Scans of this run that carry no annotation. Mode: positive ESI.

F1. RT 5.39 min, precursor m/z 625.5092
strong (>30%): 625.5185
medium (5-30%): 339.2908 447.3458
weak (<5%): 119.0824 133.1002 135.1156 149.0242 165.0911 203.1774 265.2537 307.1910 430.3735 446.3715 447.2674 447.2879 447.3899 565.4485 585.1857

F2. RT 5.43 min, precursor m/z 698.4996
strong (>30%): 621.3469 653.4415 698.4998
medium (5-30%): 119.0853
weak (<5%): 135.0791 229.0995 239.0838 385.2940 415.1815 519.3683 533.3514 656.1677

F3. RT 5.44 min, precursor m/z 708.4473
strong (>30%): 184.0729 701.5579 708.4427
medium (5-30%): 88.1125 621.3431

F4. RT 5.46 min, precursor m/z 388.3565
strong (>30%): 366.3717 388.3553
medium (5-30%): 331.3359 349.3431
weak (<5%): 129.0552 147.0640 371.3182

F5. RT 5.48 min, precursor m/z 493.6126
strong (>30%): 469.3638
medium (5-30%): 430.3737

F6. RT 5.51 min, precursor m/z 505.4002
strong (>30%): 429.3716 492.4080 492.4405
medium (5-30%): 59.0631 165.0913 251.0466 307.1071 363.1749 419.2334 431.3757 445.3853 447.3465 475.2987 492.4832 492.6005 505.3949
weak (<5%): 187.1117 492.2911

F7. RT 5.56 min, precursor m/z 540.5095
strong (>30%): 264.2686 464.4506
medium (5-30%): 59.0617 165.0876 252.2706 279.1603 289.1796 391.2845 429.3728 430.3824 434.4384 436.3463 447.3442 447.3890 482.3598 482.4043 482.4229
weak (<5%): 283.1788

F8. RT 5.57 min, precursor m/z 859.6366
strong (>30%): 804.5523
medium (5-30%): 184.0731 413.2649 859.6315

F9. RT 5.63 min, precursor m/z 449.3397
strong (>30%): 59.0621 449.3457
medium (5-30%): 203.1271 427.2794 427.3537 431.3823
weak (<5%): 165.0918 315.2430 410.2713

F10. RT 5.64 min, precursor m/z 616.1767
strong (>30%): 616.1766
medium (5-30%): 409.3301 451.3773 557.1598
weak (<5%): 149.0939 151.0752 165.0908 179.1078 335.2610 355.2968 373.3030 391.3208 449.3466 451.2912 451.3152 498.1354 498.1605 557.3753

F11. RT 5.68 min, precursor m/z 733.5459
strong (>30%): 184.0728 719.5673 733.5469
medium (5-30%): 689.5563 703.5705
weak (<5%): 185.0779 186.0782

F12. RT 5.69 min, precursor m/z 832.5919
strong (>30%): 806.5055 822.4811
medium (5-30%): 822.5628 832.5895
weak (<5%): 184.0728 731.5439

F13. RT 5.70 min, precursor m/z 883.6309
strong (>30%): 854.5687
medium (5-30%): 184.0730 883.6299

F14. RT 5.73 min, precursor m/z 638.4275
strong (>30%): 429.3742 489.3938 621.3099
medium (5-30%): 88.1129 177.0906 453.1196 509.1837 565.2465 638.4314
weak (<5%): 223.0508 271.2024 279.1139 335.1765 373.3125

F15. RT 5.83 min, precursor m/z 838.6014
strong (>30%): 780.5528
medium (5-30%): 184.0725 830.5684 838.6055

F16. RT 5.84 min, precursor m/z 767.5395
strong (>30%): 184.0724 717.5889
medium (5-30%): 578.5199 699.5756 756.5538 767.5359
weak (<5%): 264.2660 626.5297

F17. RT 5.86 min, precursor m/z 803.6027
strong (>30%): 184.0730 792.5530 803.6063
weak (<5%): 219.1739 220.1769 620.4742 744.4621 778.5383

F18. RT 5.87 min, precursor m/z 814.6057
strong (>30%): 184.0736 756.5526 806.5682
medium (5-30%): 814.6041

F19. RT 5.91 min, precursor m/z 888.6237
strong (>30%): 627.5322 628.5360 830.5684
medium (5-30%): 184.0728 341.3038 725.5539 888.6161
weak (<5%): 342.3078 666.4802

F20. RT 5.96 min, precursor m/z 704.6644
strong (>30%): 184.0729
medium (5-30%): 185.0757
weak (<5%): 124.9993 686.5663 702.3188

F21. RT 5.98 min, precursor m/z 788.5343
strong (>30%): 647.5018 788.5236
medium (5-30%): 184.0721 361.2733
weak (<5%): 603.5348

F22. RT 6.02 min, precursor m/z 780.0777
strong (>30%): 184.0731 744.5551
medium (5-30%): 596.4731 597.4778 720.4662 721.4723
weak (<5%): 756.5555 778.0527 778.5363

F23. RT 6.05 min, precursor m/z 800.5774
strong (>30%): 785.5806 800.5798
medium (5-30%): 184.0727
weak (<5%): 185.0759 186.0773 478.3288 502.3303 520.3397 521.3408 526.3277 617.5087 725.5554 741.4893

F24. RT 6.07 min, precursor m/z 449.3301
strong (>30%): 369.3503
medium (5-30%): 59.0620 161.1294
weak (<5%): 203.1757 243.2105 257.2264 404.3937

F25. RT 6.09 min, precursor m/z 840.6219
strong (>30%): 782.5682 818.5670
medium (5-30%): 184.0721
weak (<5%): 657.4828 781.4792

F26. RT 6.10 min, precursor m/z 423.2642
strong (>30%): 369.3511
medium (5-30%): 147.1202 161.1315 243.2112 367.1913 369.4310
weak (<5%): 135.1185 159.1184 163.0129 189.1617 216.9810 219.2154 247.2401 259.2447 261.2552 287.2674 343.1919 368.1956

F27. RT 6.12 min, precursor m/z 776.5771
strong (>30%): 184.0723 756.5505 766.5730 776.5728
medium (5-30%): 623.5013 625.5176 764.5327
weak (<5%): 124.9988 583.4594

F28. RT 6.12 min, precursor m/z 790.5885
strong (>30%): 184.0729 369.3503 732.5524 766.5702 776.5793 790.5783
medium (5-30%): 404.3878 623.4995 756.5519 764.5168 764.5651
weak (<5%): 386.3837 625.5242 635.5057 649.5259 751.5714 752.5757 776.5174

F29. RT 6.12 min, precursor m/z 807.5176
strong (>30%): 184.0731
medium (5-30%): 124.9995 185.0759 804.5505 804.9857
weak (<5%): 86.0970 184.9604

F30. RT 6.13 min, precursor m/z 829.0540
strong (>30%): 184.0732 807.5713
medium (5-30%): 185.0755 645.4838 646.4882 769.4777 770.4792
weak (<5%): 125.0002 624.5027

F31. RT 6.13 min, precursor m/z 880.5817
strong (>30%): 828.5429 829.5532
medium (5-30%): 645.4851 646.4865 769.4756 770.4774 807.5739 880.5798
weak (<5%): 184.0727 624.5041

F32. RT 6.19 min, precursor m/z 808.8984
strong (>30%): 184.0731 185.0761
medium (5-30%): 186.0775 805.9875
weak (<5%): 124.9995

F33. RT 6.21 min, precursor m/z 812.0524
strong (>30%): 184.0723 185.0758 186.0766
medium (5-30%): 187.0783 627.5338 629.5151 782.5682 783.5707 806.5718 807.5704 809.5751
weak (<5%): 807.9712

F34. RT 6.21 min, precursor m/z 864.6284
strong (>30%): 806.5684
medium (5-30%): 184.0731 810.5857 811.5925 812.5941 864.6211

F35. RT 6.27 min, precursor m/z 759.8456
strong (>30%): 184.0727 185.0750
medium (5-30%): 124.9996 184.9598 757.1431
weak (<5%): 86.0973 184.8505 184.8636 186.0772 496.3389 497.3412

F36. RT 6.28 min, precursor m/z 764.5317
strong (>30%): 579.5339 623.5027 764.5275
medium (5-30%): 184.0729 759.5693
weak (<5%): 185.0758

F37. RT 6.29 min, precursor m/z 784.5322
strong (>30%): 184.0732 185.0761
medium (5-30%): 186.0776 782.0618
weak (<5%): 124.9995 782.5660

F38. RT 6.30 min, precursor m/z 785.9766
strong (>30%): 184.0727 185.0756
medium (5-30%): 186.0769
weak (<5%): 124.9994 187.0802

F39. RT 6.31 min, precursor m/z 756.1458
strong (>30%): 184.0723 720.5555 720.5942
medium (5-30%): 185.0755 186.0786
weak (<5%): 125.0007 615.5422 720.6302

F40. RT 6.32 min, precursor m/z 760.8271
strong (>30%): 184.0729 185.0757
medium (5-30%): 186.0773 758.1403
weak (<5%): 124.9995 758.5648

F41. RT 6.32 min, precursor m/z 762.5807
strong (>30%): 762.5808
medium (5-30%): 184.0726 185.0755 186.0771 760.5705
weak (<5%): 124.9999 187.0793

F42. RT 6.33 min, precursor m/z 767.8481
strong (>30%): 579.5330 759.5710
medium (5-30%): 184.0721 758.5674 760.5722 762.5783
weak (<5%): 751.5465

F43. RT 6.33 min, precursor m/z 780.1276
strong (>30%): 184.0720 579.5319 758.5655 759.5690
medium (5-30%): 575.5042 597.4832 721.4753 760.5722
weak (<5%): 146.9800 185.0744 580.5351 751.5435

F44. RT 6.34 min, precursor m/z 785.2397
strong (>30%): 184.0728
medium (5-30%): 185.0755 186.0767 780.5479
weak (<5%): 783.0691

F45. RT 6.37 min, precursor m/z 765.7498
strong (>30%): 579.5333 580.5372 624.5068 761.5782
medium (5-30%): 184.0727 185.0762 186.0771 748.5500
weak (<5%): 581.5477 623.5024 625.5118 760.5753

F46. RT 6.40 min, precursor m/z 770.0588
strong (>30%): 184.0728 579.5334 580.5377 581.5399
medium (5-30%): 753.5531 758.5668 759.5746
weak (<5%): 185.0744 327.2888 578.7153 597.4833 722.4800 751.5622 751.5952 752.5565

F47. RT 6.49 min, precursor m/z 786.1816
strong (>30%): 184.0734
medium (5-30%): 185.0762 186.0777
weak (<5%): 124.9998 746.5694 784.0720

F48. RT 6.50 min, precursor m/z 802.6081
strong (>30%): 796.5842 802.5992
medium (5-30%): 184.0729 580.5352
weak (<5%): 784.5946

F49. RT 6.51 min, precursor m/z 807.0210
strong (>30%): 184.0729
medium (5-30%): 623.5007 624.5051 747.4930 748.4969 784.5848 802.5941
weak (<5%): 124.9989 146.9809 185.0755 601.5182 602.5223 785.5864 786.5877 796.5811

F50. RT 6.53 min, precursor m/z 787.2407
strong (>30%): 184.0733
medium (5-30%): 185.0761 186.0775 731.6048
weak (<5%): 785.0739

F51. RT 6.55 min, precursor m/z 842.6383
strong (>30%): 184.0728 784.5844 834.5995
medium (5-30%): 842.6358

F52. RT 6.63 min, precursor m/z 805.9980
strong (>30%): 184.0731 792.5904
medium (5-30%): 623.5000 747.4927 784.5842 785.5863
weak (<5%): 601.5223 734.5642 758.5662 786.5906

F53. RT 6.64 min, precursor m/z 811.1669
strong (>30%): 184.0732
medium (5-30%): 185.0758 808.5836
weak (<5%): 124.9996 186.0768 809.0007

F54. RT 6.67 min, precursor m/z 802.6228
strong (>30%): 184.0727 796.5840
medium (5-30%): 264.2677 622.5534 784.6086 802.6124

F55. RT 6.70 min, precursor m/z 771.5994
strong (>30%): 771.6000
medium (5-30%): 184.0728 185.0757 760.5861
weak (<5%): 124.9992 186.0774 187.0806 599.4982 630.5436 723.4933 761.5896 769.1263

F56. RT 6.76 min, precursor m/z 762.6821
strong (>30%): 184.0729 185.0757
medium (5-30%): 186.0773 760.1503
weak (<5%): 124.9997

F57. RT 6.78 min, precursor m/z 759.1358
strong (>30%): 184.0730
medium (5-30%): 185.0759
weak (<5%): 700.5294

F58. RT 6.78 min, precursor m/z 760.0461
strong (>30%): 184.0727
medium (5-30%): 124.9995 184.9593 185.0652 185.1663 496.3385 758.1503
weak (<5%): 86.0973 184.8502 184.8627 504.3420 577.5178

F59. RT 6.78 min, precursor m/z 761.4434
strong (>30%): 184.0724
medium (5-30%): 124.9996 184.9595 185.0747 759.1501
weak (<5%): 86.0973 184.8503 184.8622 496.3382 497.3417

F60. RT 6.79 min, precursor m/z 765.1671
strong (>30%): 184.0730 763.5943
medium (5-30%): 185.0758 186.0782 580.5390
weak (<5%): 187.0802 579.5342 762.5897

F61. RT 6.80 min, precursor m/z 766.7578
strong (>30%): 184.0722 625.5176 763.5925 764.5933
medium (5-30%): 185.0755 186.0786 339.2913 579.5251 580.5340 581.5415
weak (<5%): 187.0802 577.5089 583.5187 626.5189 707.5091 761.6018

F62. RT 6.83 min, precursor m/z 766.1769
strong (>30%): 763.5923
medium (5-30%): 184.0727 185.0755 186.0773 625.5187 764.6006
weak (<5%): 579.5391

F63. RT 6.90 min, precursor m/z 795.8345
strong (>30%): 184.0733 786.6008
medium (5-30%): 787.6052
weak (<5%): 124.9993 506.3628 524.3723 603.5344 788.6078

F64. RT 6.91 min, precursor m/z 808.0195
strong (>30%): 184.0725 786.5997 787.6029 795.6057
medium (5-30%): 625.5149 654.5471 749.5027 788.6075 796.6010
weak (<5%): 185.0758 603.5302

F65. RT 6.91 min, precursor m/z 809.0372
strong (>30%): 184.0728 786.6023 787.6020
medium (5-30%): 625.5171 626.5172 749.5071 750.5197 788.6098 795.6057
weak (<5%): 124.9994 146.9804 185.0749 603.5349 654.5494 773.5048 789.6080

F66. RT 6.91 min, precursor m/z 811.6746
strong (>30%): 184.0729 185.0753
medium (5-30%): 124.9996 184.9601 809.0046
weak (<5%): 86.0975 184.8508 184.8643 524.3701 525.3729 808.5821 809.5891

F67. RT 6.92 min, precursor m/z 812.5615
strong (>30%): 184.0730 185.0759
medium (5-30%): 186.0775 810.0037
weak (<5%): 124.9993

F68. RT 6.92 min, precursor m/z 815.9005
strong (>30%): 184.0730 812.6072
medium (5-30%): 185.0763 186.0772

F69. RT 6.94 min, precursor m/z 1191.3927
strong (>30%): 786.5969 810.5992
medium (5-30%): 184.0716 787.6042 808.5830 809.5866 811.6042 820.6250
weak (<5%): 788.6081 812.6083

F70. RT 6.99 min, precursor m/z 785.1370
strong (>30%): 184.0720
medium (5-30%): 185.0753
weak (<5%): 124.9987 760.5833 761.5800 783.0707

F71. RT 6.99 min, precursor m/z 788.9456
strong (>30%): 184.0726 185.0755
medium (5-30%): 186.0770 786.0808
weak (<5%): 124.9993 785.5864

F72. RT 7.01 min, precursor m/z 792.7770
strong (>30%): 789.6085
medium (5-30%): 184.0725 185.0759 186.0771 651.5312

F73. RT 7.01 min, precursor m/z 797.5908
strong (>30%): 184.0723 786.5995
medium (5-30%): 625.5185 651.5312 749.5102 787.6035 789.6107 792.5554 792.5979
weak (<5%): 185.0753 502.3254 603.5338 626.5192 628.5372 750.5159

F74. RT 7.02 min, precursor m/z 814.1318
strong (>30%): 184.0727
medium (5-30%): 185.0755 186.0768 786.5973 797.6272 808.5825
weak (<5%): 124.9991 809.5882

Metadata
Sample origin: Mus musculus
Preparation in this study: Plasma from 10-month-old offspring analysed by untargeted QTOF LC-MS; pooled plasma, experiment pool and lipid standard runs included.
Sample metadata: treatment: maternal Western diet plus BPA; material: plasma; time: 10 months
Data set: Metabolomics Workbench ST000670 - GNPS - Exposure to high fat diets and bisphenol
